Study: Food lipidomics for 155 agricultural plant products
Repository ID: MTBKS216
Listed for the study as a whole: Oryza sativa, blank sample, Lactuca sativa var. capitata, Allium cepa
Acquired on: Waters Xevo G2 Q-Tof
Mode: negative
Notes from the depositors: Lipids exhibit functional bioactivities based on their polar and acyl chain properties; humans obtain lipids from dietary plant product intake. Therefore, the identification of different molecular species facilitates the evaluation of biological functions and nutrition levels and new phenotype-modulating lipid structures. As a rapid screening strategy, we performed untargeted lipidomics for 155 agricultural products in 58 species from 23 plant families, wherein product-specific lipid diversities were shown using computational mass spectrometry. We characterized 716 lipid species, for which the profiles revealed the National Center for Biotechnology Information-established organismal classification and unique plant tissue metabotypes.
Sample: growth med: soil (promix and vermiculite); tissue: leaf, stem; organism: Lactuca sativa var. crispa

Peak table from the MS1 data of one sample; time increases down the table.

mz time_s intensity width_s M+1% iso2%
174.953 139 2.0e2 2 - -
745.416 139 5.1e2 3 - -
137.010 139 2.0e2 1 - -
745.399 140 4.6e2 1 - -
658.415 140 4.1e2 1 49 -
813.503 140 2.0e2 1 - -
744.408 140 4.8e2 4 - -
805.406 140 3.3e2 2 - -
707.437 140 2.7e2 3 - -
772.452 140 5.4e2 2 - -
130.040 141 3.2e2 1 - -
694.459 141 2.4e2 2 - -
678.451 141 2.2e2 2 - -
106.040 141 2.2e2 2 - -
792.464 141 3.2e2 1 - -
629.388 141 2.4e2 3 - -
677.418 141 4.4e2 1 36 -
695.472 141 3.7e2 2 - -
746.416 141 2.3e2 3 - -
629.374 141 2.2e2 2 - -
689.431 141 1.7e2 3 - -
221.845 142 3.8e2 2 - -
199.804 142 3.8e2 3 - -
746.463 142 4.4e2 5 47 -
378.142 142 1.7e2 3 - -
693.440 143 3.6e2 3 - -
162.838 143 3.1e2 5 - -
765.450 143 3.1e2 2 - -
227.200 143 2.7e2 3 - -
697.484 143 1.8e2 3 - -
1013.554 143 1.7e2 2 - -
134.869 143 1.7e2 2 - -
396.120 144 2.1e2 2 - -
870.509 144 5.6e2 2 36 -
607.393 144 3.6e2 2 - -
406.150 144 2.5e2 2 - -
784.459 144 2.4e2 3 - -
707.428 144 1.8e2 1 - -
255.824 144 3.1e2 4 - -
320.717 145 3.4e2 2 - -
